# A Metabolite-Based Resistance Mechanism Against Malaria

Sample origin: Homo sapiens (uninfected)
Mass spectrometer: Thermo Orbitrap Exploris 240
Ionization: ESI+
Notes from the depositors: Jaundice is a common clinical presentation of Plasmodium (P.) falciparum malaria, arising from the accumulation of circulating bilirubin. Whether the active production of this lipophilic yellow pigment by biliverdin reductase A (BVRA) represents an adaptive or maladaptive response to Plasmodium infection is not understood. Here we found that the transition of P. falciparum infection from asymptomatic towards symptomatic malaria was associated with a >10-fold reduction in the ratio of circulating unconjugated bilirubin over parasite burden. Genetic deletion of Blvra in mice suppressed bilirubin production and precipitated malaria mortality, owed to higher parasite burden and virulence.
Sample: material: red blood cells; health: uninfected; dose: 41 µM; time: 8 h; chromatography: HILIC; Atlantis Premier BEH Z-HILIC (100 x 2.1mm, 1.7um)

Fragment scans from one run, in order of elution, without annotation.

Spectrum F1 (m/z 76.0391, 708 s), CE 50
m/z (Th)	41.2231	50.7554	52.3119	62.4441	65.0572	76.0391
Abund	714	538	547	502	542	1000

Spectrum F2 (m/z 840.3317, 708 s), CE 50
m/z (Th)	169.7016	359.5467	441.4741	474.8829
Abund	958	953	916	1000

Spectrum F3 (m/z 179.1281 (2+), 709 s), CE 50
m/z (Th)	58.0651	59.0728	60.0806	67.0541	70.0650	84.0806	85.0647	92.0781	96.0806	97.0887	124.0758	141.1026	142.0865	147.6124	152.0703	169.0965	179.1285	183.1493	228.1704	229.1536	254.1862	340.2228
Abund	91	98	91	245	377	1000	162	210	104	60	104	46	62	229	292	103	477	147	413	279	49	148

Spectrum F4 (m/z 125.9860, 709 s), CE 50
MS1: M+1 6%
m/z (Th)	84.9600	87.0162	108.0448
Abund	450	312	1000

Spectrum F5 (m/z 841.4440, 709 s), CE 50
m/z (Th)	1041.5499	1155.6271
Abund	1000	944

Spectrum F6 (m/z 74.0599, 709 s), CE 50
m/z (Th)	46.0651	74.0602
Abund	1000	66

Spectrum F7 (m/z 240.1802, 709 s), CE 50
m/z (Th)	51.2944	58.0653	59.5753	73.8717	79.6790	81.5242	90.0170	98.7323	99.4988	100.3605	105.3005	119.6563	203.0950
Abund	738	897	881	780	1000	907	819	717	957	826	804	977	864

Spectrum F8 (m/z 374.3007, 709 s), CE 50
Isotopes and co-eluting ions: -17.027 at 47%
m/z (Th)	50.6908	67.6584	115.6330	181.9914	187.8371
Abund	940	921	853	1000	894

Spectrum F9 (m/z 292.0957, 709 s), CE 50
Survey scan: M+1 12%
m/z (Th)	109.0763	153.0660	168.1507	193.2490
Abund	1000	512	514	361

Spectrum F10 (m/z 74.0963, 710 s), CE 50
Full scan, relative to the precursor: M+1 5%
m/z (Th)	46.0651	74.0964
Abund	103	1000

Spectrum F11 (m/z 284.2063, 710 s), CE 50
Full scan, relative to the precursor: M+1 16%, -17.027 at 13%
m/z (Th)	55.9401	58.9263	59.5886	83.7446	90.4788	102.7382	135.0733	204.7237
Abund	852	996	925	933	1000	851	898	923

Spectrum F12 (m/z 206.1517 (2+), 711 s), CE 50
m/z (Th)	58.0651	59.0729	60.0808	70.0651	84.0807	85.0644	98.0968	126.0913	128.1073	138.0909	143.1543	144.1385	171.1494	183.1494	184.1575	184.6579	189.1602	195.1487	206.1519	240.1710	241.1538	251.1047
Abund	327	26	95	176	358	10	14	9	33	49	12	16	12	16	73	17	10	17	1000	15	111	10

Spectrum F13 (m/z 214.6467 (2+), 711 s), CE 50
m/z (Th)	57.4334	58.0652	66.3548	67.0543	70.0650	79.1415	84.0807	90.0553	92.0783	110.0966	128.2858	142.0858	147.6129	152.0710	158.8305	183.1497	214.6477	228.1711	294.2167	322.2132	357.2509
Abund	109	156	109	275	532	113	1000	213	175	107	129	154	286	267	108	205	131	349	460	257	257

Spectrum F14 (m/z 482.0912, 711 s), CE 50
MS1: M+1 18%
m/z (Th)	154.1661	156.1803	213.9703	278.6428
Abund	959	1000	891	903

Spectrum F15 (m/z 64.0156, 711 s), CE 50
m/z (Th)	41.9562	45.3418
Abund	1000	853

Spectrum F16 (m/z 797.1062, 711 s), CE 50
m/z (Th)	84.0805	86.0963	110.0716	120.0808	129.1024
Abund	585	587	1000	365	433

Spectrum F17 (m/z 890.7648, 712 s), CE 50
m/z (Th)	1000.5217	1382.7184
Abund	912	1000

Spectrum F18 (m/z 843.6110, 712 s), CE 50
m/z (Th)	94.7809	110.0714	122.2582	149.5046	225.7842	694.0366
Abund	417	1000	342	363	398	406

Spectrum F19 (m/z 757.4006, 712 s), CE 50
m/z (Th)	91.9678	92.0483	110.0706	120.0494	120.0800	189.8115	408.9936	491.4313	522.3343
Abund	839	862	879	914	1000	925	976	958	883

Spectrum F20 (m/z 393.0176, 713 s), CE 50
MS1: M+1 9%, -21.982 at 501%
m/z (Th)	142.9483	152.9156	181.0098	256.9819	322.2524
Abund	948	423	1000	753	657

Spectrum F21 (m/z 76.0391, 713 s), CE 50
m/z (Th)	41.5327	70.4599	76.0394
Abund	429	473	1000

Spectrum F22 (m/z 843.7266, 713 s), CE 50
m/z (Th)	110.0715	129.1022	193.7918	236.1784	841.9543
Abund	1000	576	549	542	510

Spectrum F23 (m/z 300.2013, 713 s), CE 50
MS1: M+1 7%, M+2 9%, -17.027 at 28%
m/z (Th)	61.7667	71.4435	197.8274	210.7301
Abund	1000	899	979	890

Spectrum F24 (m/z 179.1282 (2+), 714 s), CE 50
m/z (Th)	56.0496	58.0650	59.0730	60.0806	67.0542	70.0651	84.0807	85.0646	92.0782	95.0490	96.0810	124.0760	141.1022	142.0865	147.6124	152.0703	169.0977	179.1283	183.1487	228.1706	229.1537	340.2234
Abund	48	124	80	112	231	395	1000	174	158	51	90	81	40	77	254	327	81	479	182	357	267	132

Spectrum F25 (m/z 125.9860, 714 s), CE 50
m/z (Th)	60.9881	84.9595	106.9609	108.0445
Abund	284	470	259	1000

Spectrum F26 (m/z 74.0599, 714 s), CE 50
m/z (Th)	46.0651	74.0601
Abund	1000	66

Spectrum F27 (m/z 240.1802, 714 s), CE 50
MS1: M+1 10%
m/z (Th)	71.2156	99.6567	162.0869	224.6419
Abund	957	887	1000	980

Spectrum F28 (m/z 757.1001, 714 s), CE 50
m/z (Th)	110.0713	183.0506	525.2999	551.8376
Abund	1000	605	625	764

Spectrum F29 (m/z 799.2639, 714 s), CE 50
m/z (Th)	110.0711	499.4283	511.7366	513.7702
Abund	1000	603	674	571

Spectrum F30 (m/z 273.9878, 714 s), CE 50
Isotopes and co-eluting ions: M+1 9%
m/z (Th)	71.0974	110.7516	138.1755	151.4033	162.7116	187.6902
Abund	879	901	896	811	925	1000
